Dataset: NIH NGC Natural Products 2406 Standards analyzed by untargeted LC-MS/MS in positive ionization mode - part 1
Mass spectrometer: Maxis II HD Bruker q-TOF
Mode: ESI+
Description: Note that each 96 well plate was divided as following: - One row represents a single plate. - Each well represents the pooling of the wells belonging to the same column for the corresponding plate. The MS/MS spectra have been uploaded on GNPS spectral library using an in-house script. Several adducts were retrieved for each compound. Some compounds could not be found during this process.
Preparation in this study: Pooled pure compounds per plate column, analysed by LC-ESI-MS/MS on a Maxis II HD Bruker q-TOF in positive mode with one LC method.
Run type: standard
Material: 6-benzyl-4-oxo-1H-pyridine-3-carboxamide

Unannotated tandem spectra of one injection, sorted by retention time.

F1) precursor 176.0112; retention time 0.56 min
77.002	7
86.004	34
86.994	6
95.011	100
95.999	5
104.016	20
107.992	7
116.007	31
118.948	4
125.012	13
137.006	6
146.009	14

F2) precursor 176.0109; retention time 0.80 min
74.978	6
77.001	12
86.007	21
86.994	11
88.004	4
94.972	4
95.011	100
95.997	10
104.015	18
106.996	4
109.991	5
116.007	24
125.014	14
129.010	6
146.012	18

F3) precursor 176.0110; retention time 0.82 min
69.989	6
77.001	19
78.996	5
86.005	54
86.984	5
87.996	4
94.972	10
95.010	100
95.995	9
96.976	5
97.009	9
104.016	31
107.001	5
108.998	5
116.008	40
118.004	5
120.965	8
125.011	6
126.008	4
137.936	6
146.010	7
147.008	7

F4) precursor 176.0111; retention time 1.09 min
76.999	25
86.004	30
87.995	6
88.991	5
95.009	100
95.997	8
96.015	6
99.006	7
104.016	28
105.010	11
107.002	7
107.991	6
116.006	53
118.002	7
125.011	6
136.987	8
146.008	32

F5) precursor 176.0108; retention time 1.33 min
77.987	10
86.004	70
95.009	100
102.952	14
104.014	89
107.003	12
116.006	34
125.014	42
137.010	11
158.059	7

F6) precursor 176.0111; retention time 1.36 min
76.999	17
77.987	4
86.005	47
86.994	7
94.913	5
95.009	100
96.014	5
97.996	4
104.015	33
111.000	6
116.006	44
125.011	8
130.022	4

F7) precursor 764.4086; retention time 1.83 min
86.097	33
128.109	61
130.049	18
131.083	32
156.103	67
159.078	75
173.093	31
177.089	24
191.103	29
225.127	91
243.137	27
260.126	29
268.170	24
278.136	38
286.179	20
296.163	66
314.171	60
332.177	21
354.164	23
415.223	100
433.232	66
434.163	18

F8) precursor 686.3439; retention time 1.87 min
283.128	28
284.132	6
354.166	100
355.169	25

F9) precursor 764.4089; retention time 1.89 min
86.097	24
120.066	35
128.108	58
131.083	34
156.102	62
159.077	25
173.091	24
191.103	17
225.124	74
226.126	10
243.135	48
260.125	46
268.163	14
278.135	31
286.176	10
296.160	74
314.171	62
315.177	9
415.221	100
416.221	9
433.230	77
434.233	12

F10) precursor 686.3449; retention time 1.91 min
283.127	29
284.132	5
354.164	100
355.168	25

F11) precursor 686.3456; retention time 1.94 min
283.128	34
354.166	100
355.168	19

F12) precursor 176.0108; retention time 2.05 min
70.986	4
76.999	9
77.989	10
86.006	33
86.989	5
87.003	4
88.002	6
95.009	100
96.011	5
97.002	5
97.993	6
104.015	28
105.004	7
107.002	9
108.992	5
109.990	8
113.975	5
116.006	59
121.068	5
125.010	6
146.009	16
147.007	4

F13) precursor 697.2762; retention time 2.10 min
212.072	21
229.099	100
230.083	95
231.086	9

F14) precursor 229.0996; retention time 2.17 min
78.034	9
91.055	12
106.030	62
107.034	8
115.055	48
116.052	4
117.071	12
128.063	10
129.069	14
139.055	9
154.066	6
155.064	7
156.082	27
157.065	5
166.066	9
167.074	17
168.082	23
183.069	21
184.077	32
211.062	16
212.071	100
229.098	16

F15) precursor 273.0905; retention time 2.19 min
140.051	17
166.067	12
166.995	6
167.062	36
168.068	36
169.074	9
181.080	5
182.086	12
183.060	7
183.084	8
185.074	24
192.070	10
193.076	100
194.084	32
196.063	5
197.069	7
211.086	23
213.064	15
237.068	7
255.077	36
256.082	7
273.089	36

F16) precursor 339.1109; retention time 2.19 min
70.985	9
91.053	5
99.048	8
119.048	6
122.037	4
135.053	7
148.050	6
163.069	9
177.051	6
180.041	5
191.002	10
192.041	5
207.066	100
208.067	11
215.126	7
217.976	6
233.105	6
260.054	4
261.080	10
265.058	12

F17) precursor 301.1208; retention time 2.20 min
103.052	12
106.031	15
140.053	16
144.089	11
147.117	11
152.096	14
155.019	11
166.067	19
182.083	15
184.078	51
188.039	11
210.087	15
211.009	13
211.060	46
212.071	14
224.002	15
228.101	12
230.087	45
237.138	11
256.095	31
284.094	100
301.119	48

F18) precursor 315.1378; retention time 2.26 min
81.070	8
87.045	52
91.054	10
107.049	13
117.071	10
140.068	7
141.069	8
156.084	19
157.085	7
167.076	11
183.070	22
184.076	15
185.067	8
200.037	7
212.071	100
213.073	13
229.079	8
229.099	12
230.085	34
231.098	12
298.109	100
315.137	63

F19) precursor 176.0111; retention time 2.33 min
76.983	4
77.000	10
86.003	17
95.010	100
95.994	5
104.013	33
107.001	11
108.001	5
116.005	32
125.016	5

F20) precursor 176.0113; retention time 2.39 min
76.996	20
77.989	15
85.984	8
86.003	63
86.032	10
86.992	8
87.986	11
95.009	100
96.001	8
97.997	12
104.014	60
107.002	8
109.983	11
116.006	58
121.987	4
125.012	35
137.011	12
146.007	6

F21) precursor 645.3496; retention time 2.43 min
86.097	57
128.107	91
131.082	45
141.068	31
159.078	57
177.088	53
183.109	19
187.072	32
191.091	18
200.104	20
225.122	21
226.128	23
230.113	45
268.164	16
314.170	41
332.176	17
335.161	43
401.203	25
403.225	39
472.243	60
490.254	100
491.261	17

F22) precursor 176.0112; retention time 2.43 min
72.993	6
76.999	11
86.005	16
86.994	9
95.010	100
95.999	7
103.992	4
104.017	29
107.005	5
116.006	60
125.013	4
137.175	4
146.008	14
152.994	5

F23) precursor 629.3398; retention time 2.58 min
79.022	100
83.050	30
85.030	19
87.045	16
99.045	13
101.060	10
111.044	17
125.061	13
129.055	32
147.115	13
153.055	12
161.083	34
173.133	7
202.169	7
291.211	12
325.221	41
337.219	40
355.228	57
356.244	8
373.237	57
391.249	17
533.318	12

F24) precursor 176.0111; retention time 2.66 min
76.999	7
77.986	6
86.004	31
86.993	6
95.010	100
96.003	9
97.996	5
104.014	23
116.007	22
118.004	6
125.011	13
137.003	6

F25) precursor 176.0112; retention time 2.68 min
77.000	8
86.005	50
86.995	11
95.009	100
96.002	12
104.015	45
116.006	25
146.012	8

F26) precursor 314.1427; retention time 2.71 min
91.055	37
105.073	11
107.048	10
107.088	6
118.065	5
119.050	23
123.047	8
133.064	8
136.077	100
137.054	12
139.040	6
156.043	7
173.131	10
179.072	22
193.056	7
207.025	8
222.045	7
237.072	9
275.100	10
299.038	7
314.141	6

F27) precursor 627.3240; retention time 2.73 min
79.023	100
80.017	7
81.019	13
85.028	24
87.045	8
117.058	16
143.067	8
153.055	16
171.119	6
185.132	9
199.149	8
215.147	7
223.147	8
269.160	7
307.206	16
325.215	15
335.203	22
353.214	64
354.207	14
371.222	47
372.241	9
389.237	23

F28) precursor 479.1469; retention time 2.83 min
125.024	100
134.034	8
141.067	6
142.079	6
146.036	8
175.051	7
189.095	7
201.064	10
201.087	16
211.034	7
219.040	38
229.088	35
256.040	24
270.172	7
271.063	38
299.052	26
300.063	11
301.081	13
399.000	6
447.119	61
448.118	13
461.132	10

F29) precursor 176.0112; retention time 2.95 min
76.999	6
86.004	39
86.995	11
95.010	100
95.040	5
96.000	21
104.016	26
116.008	29
125.013	17
137.007	6
146.009	10

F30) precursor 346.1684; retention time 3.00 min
135.045	100
136.049	12
143.086	4
181.066	4
201.092	9
211.079	4
229.086	13
